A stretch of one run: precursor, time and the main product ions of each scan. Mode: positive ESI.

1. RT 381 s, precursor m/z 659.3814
Peak | Product m/z | RA
1 | 133.085 | 1000
2 | 144.077 | 425
3 | 166.091 | 354
4 | 177.113 | 383
5 | 178.115 | 127
6 | 188.104 | 490
7 | 210.116 | 201
8 | 221.138 | 150
9 | 232.129 | 116
10 | 254.144 | 110
11 | 320.187 | 124
12 | 326.243 | 192
13 | 393.209 | 127
14 | 423.263 | 142
15 | 423.763 | 128
16 | 439.331 | 167
17 | 441.298 | 148
18 | 605.993 | 147
19 | 606.330 | 158
20 | 635.339 | 226
21 | 655.345 | 136
22 | 655.452 | 139

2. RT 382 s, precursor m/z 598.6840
Peak | Product m/z | RA
1 | 113.058 | 55
2 | 117.091 | 41
3 | 131.069 | 85
4 | 131.117 | 40
5 | 133.085 | 1000
6 | 134.088 | 75
7 | 137.059 | 49
8 | 155.068 | 44
9 | 175.097 | 66
10 | 177.112 | 405
11 | 178.116 | 46
12 | 195.122 | 40
13 | 199.126 | 48
14 | 221.138 | 87
15 | 265.165 | 57
16 | 283.176 | 46
17 | 371.229 | 42
18 | 415.253 | 42
19 | 459.280 | 43
20 | 503.308 | 45
21 | 569.318 | 39
22 | 598.676 | 73

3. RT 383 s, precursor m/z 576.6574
Peak | Product m/z | RA
1 | 133.085 | 1000
2 | 134.089 | 79
3 | 144.076 | 115
4 | 166.091 | 153
5 | 175.097 | 55
6 | 177.112 | 291
7 | 221.139 | 75
8 | 265.161 | 71
9 | 283.175 | 115
10 | 320.190 | 140
11 | 327.205 | 61
12 | 360.204 | 62
13 | 371.225 | 92
14 | 393.208 | 100
15 | 415.253 | 57
16 | 437.231 | 92
17 | 449.192 | 73
18 | 525.288 | 81
19 | 535.151 | 73
20 | 561.204 | 56
21 | 569.316 | 88
22 | 573.270 | 59

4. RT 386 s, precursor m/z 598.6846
Peak | Product m/z | RA
1 | 95.049 | 69
2 | 102.066 | 105
3 | 113.057 | 91
4 | 131.069 | 118
5 | 133.059 | 103
6 | 133.085 | 877
7 | 177.111 | 521
8 | 199.125 | 150
9 | 221.138 | 162
10 | 239.147 | 130
11 | 254.146 | 69
12 | 286.164 | 148
13 | 303.191 | 1000
14 | 327.202 | 78
15 | 352.179 | 975
16 | 353.181 | 182
17 | 354.185 | 84
18 | 371.227 | 73
19 | 415.258 | 69
20 | 450.195 | 78
21 | 519.154 | 73
22 | 520.162 | 80

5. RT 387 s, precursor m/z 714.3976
Peak | Product m/z | RA
1 | 102.066 | 225
2 | 117.090 | 86
3 | 124.080 | 218
4 | 131.069 | 73
5 | 133.085 | 1000
6 | 146.093 | 136
7 | 155.098 | 272
8 | 168.107 | 80
9 | 177.112 | 513
10 | 199.125 | 167
11 | 221.138 | 266
12 | 243.152 | 103
13 | 265.164 | 102
14 | 303.191 | 177
15 | 309.192 | 52
16 | 413.277 | 312
17 | 413.780 | 114
18 | 448.207 | 142
19 | 449.190 | 333
20 | 450.198 | 78
21 | 466.219 | 206
22 | 714.401 | 198

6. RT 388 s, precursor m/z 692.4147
Peak | Product m/z | RA
1 | 133.085 | 1000
2 | 147.077 | 188
3 | 149.092 | 145
4 | 155.097 | 224
5 | 177.114 | 175
6 | 221.138 | 241
7 | 233.160 | 142
8 | 241.030 | 142
9 | 261.162 | 287
10 | 271.134 | 597
11 | 272.137 | 261
12 | 286.166 | 145
13 | 303.190 | 693
14 | 388.088 | 380
15 | 388.189 | 149
16 | 390.240 | 182
17 | 413.272 | 168
18 | 460.258 | 158
19 | 536.782 | 142
20 | 537.797 | 139
21 | 546.311 | 155
22 | 680.053 | 142

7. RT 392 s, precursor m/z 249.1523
Peak | Product m/z | RA
1 | 97.100 | 194
2 | 97.990 | 121
3 | 105.069 | 490
4 | 111.043 | 80
5 | 115.054 | 183
6 | 117.056 | 125
7 | 117.069 | 99
8 | 118.064 | 82
9 | 119.083 | 191
10 | 120.080 | 229
11 | 127.016 | 82
12 | 130.063 | 106
13 | 131.048 | 93
14 | 161.059 | 88
15 | 162.068 | 333
16 | 165.052 | 95
17 | 175.074 | 118
18 | 190.061 | 191
19 | 205.086 | 1000
20 | 206.088 | 82
21 | 224.081 | 99
22 | 231.101 | 169

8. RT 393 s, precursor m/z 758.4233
Peak | Product m/z | RA
1 | 102.066 | 130
2 | 117.089 | 140
3 | 124.080 | 137
4 | 131.070 | 84
5 | 133.085 | 1000
6 | 146.092 | 118
7 | 155.100 | 156
8 | 175.096 | 150
9 | 177.112 | 729
10 | 199.125 | 117
11 | 221.138 | 301
12 | 243.151 | 135
13 | 265.163 | 107
14 | 303.189 | 88
15 | 325.174 | 80
16 | 449.190 | 77
17 | 456.657 | 95
18 | 467.202 | 96
19 | 468.204 | 75
20 | 489.187 | 105
21 | 490.281 | 78
22 | 758.423 | 344

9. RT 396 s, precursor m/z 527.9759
Peak | Product m/z | RA
1 | 102.066 | 248
2 | 117.089 | 75
3 | 124.079 | 247
4 | 133.085 | 1000
5 | 144.076 | 395
6 | 146.093 | 215
7 | 155.098 | 239
8 | 166.090 | 365
9 | 168.107 | 133
10 | 177.112 | 640
11 | 188.102 | 373
12 | 199.124 | 315
13 | 210.115 | 192
14 | 221.138 | 291
15 | 232.128 | 232
16 | 243.152 | 102
17 | 254.143 | 134
18 | 259.071 | 91
19 | 265.166 | 99
20 | 276.156 | 85
21 | 449.191 | 116
22 | 508.208 | 200

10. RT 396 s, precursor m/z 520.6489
Peak | Product m/z | RA
1 | 102.066 | 297
2 | 111.072 | 48
3 | 117.091 | 44
4 | 124.079 | 360
5 | 133.085 | 1000
6 | 134.088 | 43
7 | 146.093 | 176
8 | 155.098 | 426
9 | 168.107 | 86
10 | 175.096 | 42
11 | 177.112 | 597
12 | 178.115 | 31
13 | 190.119 | 35
14 | 199.125 | 280
15 | 221.138 | 409
16 | 243.152 | 168
17 | 265.164 | 110
18 | 287.180 | 32
19 | 309.191 | 40
20 | 449.193 | 35
21 | 517.222 | 38

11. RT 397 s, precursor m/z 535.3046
Peak | Product m/z | RA
1 | 102.066 | 321
2 | 117.090 | 51
3 | 124.080 | 390
4 | 131.069 | 48
5 | 133.085 | 1000
6 | 134.088 | 66
7 | 146.093 | 251
8 | 155.098 | 463
9 | 168.107 | 87
10 | 175.096 | 37
11 | 177.112 | 678
12 | 178.115 | 36
13 | 188.103 | 34
14 | 190.120 | 33
15 | 199.125 | 299
16 | 221.138 | 331
17 | 243.152 | 171
18 | 265.164 | 182
19 | 309.191 | 45

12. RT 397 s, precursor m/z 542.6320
Peak | Product m/z | RA
1 | 102.066 | 192
2 | 124.080 | 273
3 | 133.085 | 1000
4 | 144.076 | 433
5 | 146.093 | 181
6 | 155.098 | 202
7 | 166.090 | 441
8 | 168.107 | 79
9 | 177.112 | 545
10 | 188.103 | 372
11 | 199.125 | 209
12 | 210.116 | 303
13 | 221.138 | 212
14 | 232.130 | 191
15 | 243.150 | 111
16 | 254.142 | 171
17 | 265.165 | 72
18 | 276.155 | 106
19 | 287.169 | 55
20 | 301.843 | 55
21 | 309.190 | 57
22 | 542.634 | 201

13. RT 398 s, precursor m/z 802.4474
Peak | Product m/z | RA
1 | 102.066 | 160
2 | 113.057 | 119
3 | 124.079 | 250
4 | 131.069 | 100
5 | 133.085 | 1000
6 | 146.093 | 114
7 | 155.097 | 185
8 | 177.112 | 467
9 | 199.125 | 172
10 | 221.138 | 303
11 | 243.150 | 76
12 | 265.165 | 213
13 | 383.229 | 84
14 | 397.244 | 78
15 | 449.191 | 204
16 | 467.202 | 152
17 | 489.183 | 347
18 | 490.184 | 89
19 | 572.811 | 262
20 | 573.308 | 140
21 | 799.966 | 73
22 | 802.456 | 353

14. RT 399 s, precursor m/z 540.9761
Peak | Product m/z | RA
1 | 102.066 | 243
2 | 124.080 | 313
3 | 133.085 | 1000
4 | 134.088 | 95
5 | 144.076 | 343
6 | 146.093 | 226
7 | 155.099 | 337
8 | 166.090 | 339
9 | 168.107 | 108
10 | 177.112 | 564
11 | 188.103 | 321
12 | 189.100 | 73
13 | 199.125 | 189
14 | 210.116 | 164
15 | 221.139 | 253
16 | 232.131 | 152
17 | 243.151 | 114
18 | 254.143 | 138
19 | 265.165 | 109
20 | 276.156 | 100
21 | 287.169 | 84
22 | 539.255 | 77

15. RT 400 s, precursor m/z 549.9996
Peak | Product m/z | RA
1 | 102.066 | 321
2 | 111.072 | 43
3 | 117.090 | 36
4 | 124.080 | 365
5 | 131.070 | 63
6 | 133.085 | 1000
7 | 134.088 | 64
8 | 146.093 | 261
9 | 155.098 | 512
10 | 166.090 | 57
11 | 168.107 | 110
12 | 175.097 | 47
13 | 177.112 | 747
14 | 190.120 | 41
15 | 199.125 | 373
16 | 212.134 | 43
17 | 221.139 | 403
18 | 243.152 | 198
19 | 254.143 | 35
20 | 265.165 | 157
21 | 287.177 | 55
22 | 309.190 | 47

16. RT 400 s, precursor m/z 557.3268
Peak | Product m/z | RA
1 | 102.066 | 240
2 | 124.080 | 333
3 | 131.069 | 105
4 | 133.085 | 1000
5 | 134.026 | 287
6 | 134.088 | 100
7 | 144.076 | 377
8 | 146.093 | 163
9 | 155.099 | 306
10 | 166.090 | 499
11 | 168.107 | 102
12 | 177.112 | 737
13 | 188.103 | 433
14 | 199.126 | 235
15 | 210.117 | 164
16 | 221.139 | 376
17 | 232.129 | 166
18 | 243.151 | 177
19 | 254.143 | 166
20 | 265.165 | 146
21 | 298.168 | 98
22 | 424.142 | 208

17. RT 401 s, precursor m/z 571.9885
Peak | Product m/z | RA
1 | 102.067 | 238
2 | 117.090 | 61
3 | 124.080 | 244
4 | 133.085 | 1000
5 | 144.076 | 443
6 | 146.093 | 197
7 | 155.099 | 247
8 | 166.090 | 400
9 | 168.106 | 87
10 | 177.112 | 631
11 | 188.103 | 464
12 | 199.125 | 183
13 | 210.116 | 243
14 | 221.139 | 284
15 | 232.130 | 239
16 | 243.151 | 150
17 | 254.142 | 150
18 | 265.165 | 145
19 | 276.155 | 81
20 | 301.842 | 65
21 | 570.330 | 74
22 | 571.985 | 540

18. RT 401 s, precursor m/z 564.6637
Peak | Product m/z | RA
1 | 102.066 | 298
2 | 111.072 | 41
3 | 117.090 | 56
4 | 124.080 | 336
5 | 131.069 | 59
6 | 133.085 | 1000
7 | 134.088 | 54
8 | 146.093 | 227
9 | 155.098 | 496
10 | 166.090 | 64
11 | 168.106 | 110
12 | 175.096 | 34
13 | 177.112 | 773
14 | 178.116 | 36
15 | 188.104 | 39
16 | 190.120 | 55
17 | 199.125 | 385
18 | 221.138 | 393
19 | 243.152 | 176
20 | 265.164 | 161
21 | 287.177 | 48
22 | 309.191 | 47

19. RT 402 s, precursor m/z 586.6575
Peak | Product m/z | RA
1 | 102.066 | 240
2 | 124.079 | 277
3 | 133.085 | 964
4 | 134.089 | 68
5 | 144.076 | 481
6 | 146.093 | 146
7 | 155.099 | 259
8 | 166.090 | 473
9 | 168.106 | 92
10 | 177.112 | 558
11 | 188.104 | 361
12 | 199.125 | 153
13 | 210.117 | 271
14 | 221.138 | 269
15 | 232.129 | 229
16 | 243.151 | 116
17 | 254.142 | 198
18 | 265.165 | 102
19 | 276.155 | 113
20 | 301.842 | 67
21 | 585.005 | 153
22 | 586.660 | 1000

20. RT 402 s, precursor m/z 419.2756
Peak | Product m/z | RA
1 | 99.080 | 95
2 | 104.033 | 480
3 | 124.081 | 120
4 | 129.069 | 99
5 | 133.086 | 105
6 | 149.023 | 703
7 | 155.085 | 1000
8 | 156.088 | 79
9 | 157.067 | 77
10 | 183.081 | 790
11 | 184.083 | 123
12 | 188.070 | 87
13 | 215.103 | 73
14 | 276.230 | 109
15 | 294.241 | 365
16 | 312.253 | 519
17 | 313.256 | 105
18 | 322.237 | 81
19 | 340.248 | 154
20 | 358.259 | 487
21 | 359.261 | 83
22 | 419.274 | 75

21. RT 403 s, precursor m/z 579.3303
Peak | Product m/z | RA
1 | 102.066 | 291
2 | 117.090 | 64
3 | 124.080 | 317
4 | 131.070 | 57
5 | 133.085 | 1000
6 | 134.089 | 51
7 | 144.076 | 47
8 | 146.093 | 201
9 | 155.098 | 393
10 | 166.090 | 55
11 | 168.107 | 89
12 | 175.096 | 43
13 | 177.112 | 689
14 | 188.104 | 40
15 | 190.120 | 47
16 | 199.125 | 310
17 | 210.117 | 38
18 | 221.139 | 321
19 | 243.152 | 223
20 | 265.165 | 168
21 | 287.177 | 45
22 | 309.190 | 45

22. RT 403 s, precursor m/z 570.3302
Peak | Product m/z | RA
1 | 102.066 | 181
2 | 117.090 | 91
3 | 124.080 | 239
4 | 131.071 | 81
5 | 133.086 | 1000
6 | 144.076 | 240
7 | 145.073 | 83
8 | 146.092 | 235
9 | 155.098 | 213
10 | 166.090 | 307
11 | 168.107 | 103
12 | 177.112 | 456
13 | 188.104 | 152
14 | 199.125 | 125
15 | 210.117 | 148
16 | 221.138 | 330
17 | 232.130 | 85
18 | 243.150 | 113
19 | 254.143 | 143
20 | 265.164 | 118
21 | 276.155 | 124
22 | 435.253 | 88

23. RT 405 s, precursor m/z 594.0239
Peak | Product m/z | RA
1 | 102.066 | 309
2 | 117.090 | 53
3 | 124.080 | 328
4 | 131.070 | 39
5 | 133.085 | 1000
6 | 134.089 | 48
7 | 144.076 | 54
8 | 146.093 | 215
9 | 155.099 | 373
10 | 166.090 | 52
11 | 168.106 | 80
12 | 175.096 | 43
13 | 177.112 | 664
14 | 178.116 | 38
15 | 188.103 | 48
16 | 190.120 | 45
17 | 199.125 | 299
18 | 221.139 | 356
19 | 243.152 | 225
20 | 265.165 | 165
21 | 287.178 | 48
22 | 309.191 | 65

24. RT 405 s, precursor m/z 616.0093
Peak | Product m/z | RA
1 | 102.066 | 75
2 | 117.090 | 47
3 | 124.080 | 141
4 | 133.085 | 588
5 | 144.076 | 296
6 | 146.093 | 98
7 | 155.098 | 137
8 | 166.090 | 310
9 | 168.107 | 42
10 | 177.112 | 371
11 | 188.103 | 252
12 | 199.124 | 96
13 | 210.116 | 167
14 | 221.139 | 141
15 | 232.129 | 174
16 | 243.151 | 72
17 | 254.143 | 123
18 | 265.165 | 42
19 | 276.155 | 66
20 | 298.169 | 56
21 | 614.355 | 152
22 | 616.009 | 1000

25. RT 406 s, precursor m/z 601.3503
Peak | Product m/z | RA
1 | 102.066 | 195
2 | 117.091 | 87
3 | 124.080 | 261
4 | 131.070 | 80
5 | 133.085 | 1000
6 | 144.076 | 470
7 | 146.093 | 161
8 | 155.098 | 272
9 | 166.090 | 402
10 | 168.107 | 113
11 | 177.112 | 755
12 | 178.113 | 96
13 | 188.103 | 366
14 | 199.125 | 179
15 | 210.116 | 305
16 | 221.139 | 227
17 | 232.129 | 210
18 | 243.148 | 144
19 | 254.142 | 192
20 | 265.165 | 176
21 | 276.156 | 101
22 | 298.169 | 104

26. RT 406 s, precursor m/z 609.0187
Peak | Product m/z | RA
1 | 102.066 | 277
2 | 117.090 | 61
3 | 124.080 | 293
4 | 131.070 | 58
5 | 133.085 | 1000
6 | 134.089 | 45
7 | 144.076 | 80
8 | 146.093 | 197
9 | 155.098 | 370
10 | 166.091 | 74
11 | 168.107 | 107
12 | 177.112 | 642
13 | 188.103 | 60
14 | 190.120 | 48
15 | 199.125 | 317
16 | 210.116 | 60
17 | 221.138 | 332
18 | 232.130 | 47
19 | 243.151 | 209
20 | 265.164 | 178
21 | 287.177 | 67
22 | 309.191 | 62

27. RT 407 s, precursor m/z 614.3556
Peak | Product m/z | RA
1 | 102.066 | 225
2 | 117.090 | 101
3 | 124.080 | 215
4 | 133.085 | 1000
5 | 134.088 | 73
6 | 144.076 | 441
7 | 146.093 | 160
8 | 155.098 | 261
9 | 166.090 | 411
10 | 168.107 | 84
11 | 177.112 | 605
12 | 188.103 | 465
13 | 199.124 | 187
14 | 210.117 | 237
15 | 221.138 | 300
16 | 232.129 | 216
17 | 243.150 | 102
18 | 254.142 | 137
19 | 265.166 | 128
20 | 276.156 | 112
21 | 301.844 | 74
22 | 614.356 | 127

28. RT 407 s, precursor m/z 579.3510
Peak | Product m/z | RA
1 | 102.067 | 262
2 | 124.080 | 388
3 | 131.069 | 143
4 | 133.085 | 1000
5 | 134.088 | 143
6 | 146.093 | 198
7 | 155.099 | 264
8 | 166.090 | 136
9 | 177.111 | 578
10 | 178.116 | 81
11 | 190.121 | 134
12 | 199.125 | 337
13 | 221.138 | 217
14 | 243.151 | 228
15 | 304.178 | 81
16 | 315.124 | 465
17 | 318.054 | 353
18 | 319.064 | 183
19 | 336.062 | 146
20 | 378.078 | 105
21 | 379.083 | 117
22 | 565.186 | 127

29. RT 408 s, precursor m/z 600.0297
Peak | Product m/z | RA
1 | 102.066 | 162
2 | 123.059 | 126
3 | 124.080 | 145
4 | 133.085 | 1000
5 | 144.076 | 301
6 | 146.094 | 215
7 | 155.098 | 333
8 | 166.089 | 487
9 | 168.106 | 132
10 | 177.112 | 482
11 | 188.102 | 208
12 | 190.121 | 122
13 | 199.122 | 119
14 | 221.138 | 319
15 | 232.130 | 193
16 | 243.152 | 136
17 | 261.127 | 151
18 | 286.158 | 124
19 | 335.746 | 163
20 | 417.184 | 533
21 | 418.187 | 178
22 | 529.786 | 121

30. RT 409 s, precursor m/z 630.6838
Peak | Product m/z | RA
1 | 102.067 | 144
2 | 124.079 | 227
3 | 133.085 | 1000
4 | 144.076 | 388
5 | 146.093 | 155
6 | 155.098 | 229
7 | 166.090 | 552
8 | 177.112 | 674
9 | 188.103 | 359
10 | 199.125 | 135
11 | 210.117 | 255
12 | 221.092 | 159
13 | 221.138 | 347
14 | 232.128 | 241
15 | 243.150 | 160
16 | 254.142 | 172
17 | 265.164 | 114
18 | 276.154 | 156
19 | 608.222 | 112
20 | 609.227 | 94
21 | 629.033 | 90
22 | 630.684 | 415

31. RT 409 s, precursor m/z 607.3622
Peak | Product m/z | RA
1 | 102.066 | 646
2 | 111.072 | 156
3 | 117.091 | 154
4 | 123.059 | 92
5 | 124.080 | 602
6 | 131.069 | 80
7 | 133.085 | 1000
8 | 144.077 | 192
9 | 145.074 | 79
10 | 146.093 | 431
11 | 147.080 | 75
12 | 155.098 | 312
13 | 157.064 | 298
14 | 158.067 | 123
15 | 166.090 | 164
16 | 168.107 | 80
17 | 175.096 | 72
18 | 177.112 | 601
19 | 199.124 | 120
20 | 210.115 | 94
21 | 221.138 | 136
22 | 418.188 | 70

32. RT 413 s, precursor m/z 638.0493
Peak | Product m/z | RA
1 | 102.066 | 284
2 | 124.079 | 439
3 | 133.085 | 1000
4 | 146.094 | 291
5 | 155.099 | 392
6 | 168.107 | 106
7 | 175.087 | 76
8 | 177.112 | 707
9 | 178.116 | 83
10 | 188.102 | 66
11 | 190.119 | 83
12 | 199.125 | 189
13 | 210.115 | 81
14 | 212.131 | 75
15 | 221.137 | 530
16 | 243.152 | 265
17 | 261.160 | 139
18 | 265.166 | 146
19 | 309.190 | 98
20 | 392.254 | 128
21 | 449.194 | 137
22 | 635.341 | 65

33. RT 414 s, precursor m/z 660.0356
Peak | Product m/z | RA
1 | 102.066 | 359
2 | 103.037 | 162
3 | 124.080 | 233
4 | 133.085 | 1000
5 | 144.076 | 486
6 | 146.092 | 286
7 | 155.098 | 194
8 | 166.089 | 562
9 | 168.107 | 206
10 | 177.112 | 687
11 | 188.103 | 444
12 | 199.125 | 316
13 | 210.118 | 476
14 | 221.138 | 518
15 | 232.131 | 177
16 | 254.143 | 272
17 | 261.160 | 355
18 | 265.163 | 205
19 | 276.155 | 167
20 | 392.254 | 583
21 | 449.191 | 641
22 | 660.034 | 247

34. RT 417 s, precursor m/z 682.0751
Peak | Product m/z | RA
1 | 102.066 | 265
2 | 117.090 | 105
3 | 124.080 | 337
4 | 131.068 | 98
5 | 133.085 | 1000
6 | 134.087 | 69
7 | 144.077 | 67
8 | 146.092 | 260
9 | 155.098 | 445
10 | 166.090 | 64
11 | 168.108 | 106
12 | 175.096 | 97
13 | 177.112 | 751
14 | 188.102 | 105
15 | 190.119 | 78
16 | 199.125 | 341
17 | 221.138 | 492
18 | 243.151 | 206
19 | 254.141 | 64
20 | 265.165 | 301
21 | 287.176 | 72
22 | 309.192 | 106

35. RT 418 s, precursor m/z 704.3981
Peak | Product m/z | RA
1 | 102.066 | 158
2 | 124.080 | 206
3 | 133.085 | 1000
4 | 144.076 | 418
5 | 146.094 | 162
6 | 155.099 | 160
7 | 166.089 | 377
8 | 168.108 | 106
9 | 177.113 | 644
10 | 188.103 | 455
11 | 199.124 | 161
12 | 210.116 | 352
13 | 221.138 | 310
14 | 232.129 | 336
15 | 243.152 | 229
16 | 254.143 | 147
17 | 265.165 | 163
18 | 276.157 | 111
19 | 287.130 | 210
20 | 298.169 | 95
21 | 702.412 | 90
22 | 704.396 | 449

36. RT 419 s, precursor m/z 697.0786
Peak | Product m/z | RA
1 | 102.066 | 157
2 | 117.090 | 147
3 | 124.080 | 305
4 | 133.085 | 1000
5 | 134.088 | 79
6 | 144.077 | 77
7 | 146.093 | 230
8 | 155.099 | 408
9 | 168.106 | 189
10 | 175.098 | 76
11 | 177.112 | 742
12 | 188.104 | 95
13 | 190.120 | 132
14 | 199.125 | 414
15 | 210.116 | 104
16 | 221.138 | 443
17 | 232.131 | 88
18 | 243.150 | 133
19 | 254.143 | 114
20 | 265.165 | 269
21 | 287.175 | 84
22 | 309.189 | 83

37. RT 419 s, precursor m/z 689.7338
Peak | Product m/z | RA
1 | 102.065 | 160
2 | 117.089 | 171
3 | 124.080 | 280
4 | 133.085 | 1000
5 | 145.071 | 218
6 | 146.093 | 261
7 | 155.100 | 265
8 | 166.090 | 310
9 | 168.106 | 117
10 | 177.113 | 483
11 | 199.125 | 235
12 | 219.122 | 128
13 | 221.138 | 423
14 | 232.128 | 376
15 | 243.149 | 167
16 | 265.163 | 135
17 | 279.841 | 124
18 | 287.163 | 145
19 | 425.198 | 165
20 | 528.330 | 139
21 | 617.346 | 124
22 | 686.449 | 156

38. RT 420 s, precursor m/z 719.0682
Peak | Product m/z | RA
1 | 102.066 | 170
2 | 124.080 | 143
3 | 133.085 | 1000
4 | 144.076 | 391
5 | 146.093 | 146
6 | 155.099 | 140
7 | 166.090 | 380
8 | 168.108 | 129
9 | 177.111 | 411
10 | 183.082 | 85
11 | 188.102 | 250
12 | 199.124 | 252
13 | 210.114 | 202
14 | 221.139 | 274
15 | 232.129 | 214
16 | 243.150 | 98
17 | 254.142 | 133
18 | 265.164 | 191
19 | 276.156 | 112
20 | 287.132 | 73
21 | 717.085 | 119
22 | 719.069 | 316

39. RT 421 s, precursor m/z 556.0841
Peak | Product m/z | RA
1 | 102.066 | 396
2 | 117.090 | 46
3 | 124.080 | 501
4 | 131.069 | 56
5 | 133.085 | 1000
6 | 134.089 | 49
7 | 144.077 | 61
8 | 146.093 | 373
9 | 155.098 | 414
10 | 166.090 | 88
11 | 168.107 | 168
12 | 177.112 | 691
13 | 178.115 | 50
14 | 188.103 | 55
15 | 190.119 | 52
16 | 199.125 | 259
17 | 210.116 | 42
18 | 221.138 | 311
19 | 243.151 | 167
20 | 265.164 | 154
21 | 309.192 | 48
22 | 339.188 | 103

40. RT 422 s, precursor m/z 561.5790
Peak | Product m/z | RA
1 | 102.066 | 410
2 | 117.090 | 62
3 | 124.080 | 390
4 | 133.085 | 1000
5 | 144.076 | 228
6 | 146.093 | 386
7 | 155.098 | 305
8 | 166.090 | 296
9 | 168.107 | 112
10 | 177.112 | 611
11 | 188.103 | 195
12 | 190.119 | 66
13 | 199.125 | 237
14 | 210.116 | 132
15 | 221.137 | 312
16 | 232.130 | 115
17 | 243.151 | 128
18 | 265.165 | 127
19 | 276.156 | 58
20 | 287.168 | 78
21 | 309.191 | 56
22 | 339.189 | 193

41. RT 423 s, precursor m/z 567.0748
Peak | Product m/z | RA
1 | 102.066 | 451
2 | 117.090 | 63
3 | 124.080 | 552
4 | 131.070 | 66
5 | 133.085 | 1000
6 | 134.088 | 49
7 | 146.093 | 335
8 | 155.098 | 393
9 | 166.090 | 66
10 | 168.107 | 180
11 | 175.096 | 53
12 | 177.112 | 740
13 | 178.115 | 43
14 | 188.103 | 59
15 | 190.120 | 83
16 | 199.125 | 287
17 | 212.133 | 47
18 | 221.139 | 315
19 | 243.151 | 171
20 | 265.165 | 128
21 | 279.840 | 43
22 | 309.192 | 59

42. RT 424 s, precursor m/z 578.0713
Peak | Product m/z | RA
1 | 102.066 | 416
2 | 117.090 | 50
3 | 124.080 | 435
4 | 131.070 | 48
5 | 133.085 | 1000
6 | 134.089 | 50
7 | 144.076 | 77
8 | 146.093 | 312
9 | 155.099 | 403
10 | 166.090 | 69
11 | 168.107 | 147
12 | 175.097 | 41
13 | 177.112 | 668
14 | 188.104 | 70
15 | 190.120 | 68
16 | 199.125 | 242
17 | 210.116 | 53
18 | 221.138 | 294
19 | 232.129 | 47
20 | 243.151 | 161
21 | 265.164 | 157
22 | 309.191 | 55

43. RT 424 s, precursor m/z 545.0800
Peak | Product m/z | RA
1 | 102.066 | 489
2 | 124.080 | 797
3 | 133.085 | 1000
4 | 144.075 | 118
5 | 146.093 | 300
6 | 155.099 | 341
7 | 158.091 | 138
8 | 166.090 | 102
9 | 168.105 | 302
10 | 177.112 | 756
11 | 178.116 | 110
12 | 188.104 | 333
13 | 190.119 | 136
14 | 199.125 | 451
15 | 212.133 | 113
16 | 221.140 | 171
17 | 232.131 | 97
18 | 243.152 | 216
19 | 265.163 | 302
20 | 309.190 | 109
21 | 317.208 | 246
22 | 483.262 | 118

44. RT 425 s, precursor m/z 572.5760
Peak | Product m/z | RA
1 | 102.066 | 428
2 | 117.090 | 88
3 | 124.080 | 479
4 | 133.086 | 1000
5 | 144.077 | 282
6 | 146.093 | 412
7 | 155.098 | 381
8 | 166.089 | 215
9 | 168.106 | 170
10 | 177.112 | 686
11 | 188.103 | 217
12 | 190.120 | 89
13 | 199.125 | 256
14 | 210.116 | 87
15 | 221.138 | 360
16 | 232.129 | 88
17 | 243.150 | 193
18 | 254.143 | 85
19 | 265.164 | 130
20 | 287.167 | 65
21 | 309.191 | 89
22 | 418.186 | 115

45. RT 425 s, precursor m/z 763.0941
Peak | Product m/z | RA
1 | 133.085 | 1000
2 | 134.087 | 166
3 | 144.077 | 265
4 | 146.093 | 215
5 | 155.099 | 251
6 | 168.108 | 159
7 | 177.112 | 511
8 | 188.102 | 136
9 | 199.126 | 120
10 | 210.116 | 165
11 | 221.138 | 395
12 | 233.133 | 115
13 | 254.141 | 133
14 | 317.206 | 611
15 | 428.131 | 244
16 | 446.140 | 787
17 | 447.139 | 268
18 | 481.211 | 103
19 | 503.199 | 787
20 | 504.203 | 213
21 | 505.197 | 163
22 | 763.101 | 257

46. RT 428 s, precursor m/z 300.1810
Peak | Product m/z | RA
1 | 98.095 | 57
2 | 105.069 | 65
3 | 130.086 | 60
4 | 133.059 | 45
5 | 136.015 | 68
6 | 151.038 | 46
7 | 172.052 | 37
8 | 200.047 | 117
9 | 201.053 | 44
10 | 211.038 | 40
11 | 215.034 | 89
12 | 228.040 | 178
13 | 243.030 | 78
14 | 255.066 | 62
15 | 256.037 | 186
16 | 257.043 | 166
17 | 258.053 | 155
18 | 269.044 | 39
19 | 271.060 | 75
20 | 285.039 | 133
21 | 286.047 | 1000
22 | 287.050 | 164

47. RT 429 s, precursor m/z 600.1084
Peak | Product m/z | RA
1 | 102.066 | 404
2 | 117.091 | 66
3 | 124.080 | 473
4 | 131.069 | 48
5 | 133.085 | 1000
6 | 134.088 | 75
7 | 144.076 | 58
8 | 146.093 | 333
9 | 155.098 | 386
10 | 166.090 | 52
11 | 168.107 | 160
12 | 175.096 | 70
13 | 177.112 | 642
14 | 188.102 | 72
15 | 190.120 | 64
16 | 199.125 | 231
17 | 221.138 | 382
18 | 232.129 | 43
19 | 243.152 | 153
20 | 254.142 | 38
21 | 265.164 | 189
22 | 309.191 | 83

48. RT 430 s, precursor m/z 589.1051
Peak | Product m/z | RA
1 | 102.066 | 337
2 | 117.090 | 81
3 | 124.079 | 492
4 | 133.085 | 1000
5 | 144.076 | 120
6 | 146.027 | 57
7 | 146.093 | 229
8 | 155.098 | 278
9 | 166.090 | 146
10 | 168.106 | 102
11 | 177.112 | 665
12 | 188.103 | 119
13 | 190.121 | 91
14 | 199.126 | 243
15 | 210.116 | 108
16 | 219.120 | 67
17 | 221.139 | 255
18 | 243.152 | 107
19 | 265.165 | 143
20 | 306.168 | 60
21 | 339.187 | 80
22 | 586.331 | 57

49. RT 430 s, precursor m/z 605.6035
Peak | Product m/z | RA
1 | 102.066 | 545
2 | 117.091 | 117
3 | 124.080 | 537
4 | 131.070 | 176
5 | 133.085 | 1000
6 | 144.076 | 172
7 | 146.027 | 92
8 | 146.093 | 525
9 | 155.099 | 418
10 | 166.091 | 333
11 | 168.107 | 229
12 | 175.098 | 101
13 | 177.112 | 970
14 | 188.103 | 251
15 | 190.120 | 238
16 | 199.125 | 407
17 | 210.116 | 88
18 | 221.138 | 392
19 | 232.129 | 214
20 | 243.152 | 231
21 | 254.144 | 144
22 | 265.165 | 274

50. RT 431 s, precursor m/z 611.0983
Peak | Product m/z | RA
1 | 102.066 | 355
2 | 124.080 | 383
3 | 131.069 | 57
4 | 133.085 | 1000
5 | 134.088 | 52
6 | 144.076 | 69
7 | 146.093 | 293
8 | 155.099 | 317
9 | 166.090 | 96
10 | 168.106 | 173
11 | 175.096 | 55
12 | 177.112 | 631
13 | 188.104 | 85
14 | 190.120 | 91
15 | 199.126 | 234
16 | 210.116 | 57
17 | 221.138 | 245
18 | 222.143 | 50
19 | 243.151 | 103
20 | 265.165 | 145
21 | 279.840 | 53
22 | 287.177 | 64

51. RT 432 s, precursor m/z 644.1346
Peak | Product m/z | RA
1 | 102.066 | 321
2 | 117.090 | 114
3 | 124.080 | 407
4 | 131.070 | 55
5 | 133.085 | 1000
6 | 144.076 | 110
7 | 146.093 | 283
8 | 155.098 | 395
9 | 166.090 | 113
10 | 168.107 | 153
11 | 175.096 | 48
12 | 177.112 | 719
13 | 188.103 | 104
14 | 190.119 | 101
15 | 199.125 | 244
16 | 210.116 | 61
17 | 221.138 | 319
18 | 232.129 | 69
19 | 243.151 | 167
20 | 254.143 | 63
21 | 265.164 | 164
22 | 309.191 | 94

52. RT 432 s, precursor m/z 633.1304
Peak | Product m/z | RA
1 | 102.066 | 374
2 | 117.090 | 89
3 | 124.080 | 328
4 | 131.069 | 61
5 | 133.085 | 1000
6 | 134.088 | 59
7 | 144.077 | 76
8 | 146.093 | 311
9 | 155.098 | 323
10 | 166.089 | 94
11 | 168.107 | 213
12 | 177.112 | 584
13 | 188.102 | 92
14 | 190.120 | 77
15 | 199.125 | 237
16 | 210.116 | 54
17 | 212.133 | 48
18 | 221.138 | 382
19 | 243.151 | 191
20 | 265.165 | 195
21 | 309.191 | 61
22 | 353.217 | 52

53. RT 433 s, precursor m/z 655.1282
Peak | Product m/z | RA
1 | 102.066 | 288
2 | 117.090 | 90
3 | 124.080 | 352
4 | 133.085 | 887
5 | 144.076 | 98
6 | 146.093 | 263
7 | 155.098 | 278
8 | 166.090 | 93
9 | 168.107 | 161
10 | 177.112 | 581
11 | 188.103 | 87
12 | 190.120 | 74
13 | 199.125 | 240
14 | 210.116 | 68
15 | 221.138 | 308
16 | 232.130 | 61
17 | 243.152 | 115
18 | 265.165 | 143
19 | 309.191 | 64
20 | 339.047 | 1000
21 | 340.051 | 165
22 | 357.059 | 59

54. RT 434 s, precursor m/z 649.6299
Peak | Product m/z | RA
1 | 102.066 | 299
2 | 117.090 | 101
3 | 124.080 | 370
4 | 133.085 | 930
5 | 144.076 | 165
6 | 146.093 | 300
7 | 155.099 | 274
8 | 166.090 | 199
9 | 168.107 | 116
10 | 177.112 | 623
11 | 188.103 | 200
12 | 190.120 | 91
13 | 199.126 | 219
14 | 210.116 | 112
15 | 221.139 | 281
16 | 232.129 | 104
17 | 243.150 | 180
18 | 254.141 | 77
19 | 265.165 | 154
20 | 309.190 | 80
21 | 317.064 | 112
22 | 339.047 | 1000

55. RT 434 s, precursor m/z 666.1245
Peak | Product m/z | RA
1 | 102.066 | 322
2 | 117.090 | 95
3 | 124.080 | 373
4 | 131.069 | 64
5 | 133.085 | 1000
6 | 144.076 | 109
7 | 146.093 | 293
8 | 155.099 | 338
9 | 166.090 | 128
10 | 168.107 | 169
11 | 175.097 | 58
12 | 177.112 | 696
13 | 188.104 | 90
14 | 190.120 | 97
15 | 199.125 | 229
16 | 210.116 | 90
17 | 221.139 | 327
18 | 232.129 | 67
19 | 243.152 | 159
20 | 265.165 | 168
21 | 309.191 | 81
22 | 666.125 | 101

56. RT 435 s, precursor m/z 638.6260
Peak | Product m/z | RA
1 | 102.067 | 311
2 | 117.089 | 129
3 | 124.080 | 392
4 | 131.071 | 61
5 | 133.085 | 1000
6 | 144.076 | 242
7 | 146.093 | 235
8 | 155.098 | 313
9 | 166.090 | 182
10 | 168.108 | 101
11 | 177.112 | 446
12 | 188.103 | 184
13 | 199.126 | 253
14 | 210.114 | 65
15 | 221.138 | 268
16 | 243.151 | 88
17 | 254.142 | 150
18 | 265.164 | 90
19 | 276.153 | 62
20 | 279.840 | 59
21 | 282.062 | 103
22 | 636.358 | 70

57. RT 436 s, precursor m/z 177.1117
Peak | Product m/z | RA
1 | 95.048 | 38
2 | 101.003 | 53
3 | 102.044 | 61
4 | 105.066 | 31
5 | 115.054 | 93
6 | 117.068 | 47
7 | 125.009 | 35
8 | 126.047 | 56
9 | 127.053 | 180
10 | 128.061 | 1000
11 | 129.044 | 38
12 | 129.067 | 284
13 | 130.066 | 43
14 | 155.061 | 179
15 | 156.061 | 76
16 | 157.065 | 55

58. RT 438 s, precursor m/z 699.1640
Peak | Product m/z | RA
1 | 102.066 | 266
2 | 117.090 | 85
3 | 124.080 | 398
4 | 133.085 | 1000
5 | 144.077 | 131
6 | 146.093 | 255
7 | 155.098 | 290
8 | 166.091 | 145
9 | 168.107 | 167
10 | 175.096 | 75
11 | 177.112 | 633
12 | 188.104 | 113
13 | 190.120 | 103
14 | 199.125 | 285
15 | 210.116 | 109
16 | 212.134 | 56
17 | 221.138 | 397
18 | 232.128 | 91
19 | 243.151 | 134
20 | 254.143 | 51
21 | 265.164 | 164
22 | 309.189 | 75

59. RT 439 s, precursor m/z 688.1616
Peak | Product m/z | RA
1 | 102.066 | 301
2 | 117.090 | 72
3 | 124.080 | 290
4 | 131.069 | 86
5 | 133.085 | 1000
6 | 144.076 | 98
7 | 146.093 | 346
8 | 155.098 | 375
9 | 166.090 | 238
10 | 168.107 | 202
11 | 177.112 | 704
12 | 178.115 | 75
13 | 188.103 | 151
14 | 190.120 | 108
15 | 199.124 | 331
16 | 221.138 | 401
17 | 232.130 | 103
18 | 233.092 | 66
19 | 243.150 | 136
20 | 254.142 | 66
21 | 265.164 | 170
22 | 309.191 | 96

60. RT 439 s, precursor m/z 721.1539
Peak | Product m/z | RA
1 | 102.066 | 284
2 | 117.090 | 105
3 | 124.080 | 354
4 | 133.085 | 1000
5 | 144.076 | 153
6 | 146.093 | 278
7 | 155.099 | 238
8 | 166.090 | 150
9 | 168.107 | 143
10 | 175.095 | 62
11 | 177.112 | 579
12 | 188.103 | 201
13 | 190.120 | 88
14 | 199.125 | 237
15 | 210.115 | 96
16 | 212.132 | 49
17 | 221.138 | 281
18 | 232.129 | 76
19 | 243.152 | 166
20 | 265.164 | 168
21 | 309.191 | 73
22 | 721.158 | 137

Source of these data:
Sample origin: Photorhabdus or Xenorhabdus
Mass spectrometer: impact
Preparation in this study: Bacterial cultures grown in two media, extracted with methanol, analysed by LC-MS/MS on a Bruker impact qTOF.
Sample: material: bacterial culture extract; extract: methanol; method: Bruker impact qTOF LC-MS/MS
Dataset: PhotoXeno Thai screen
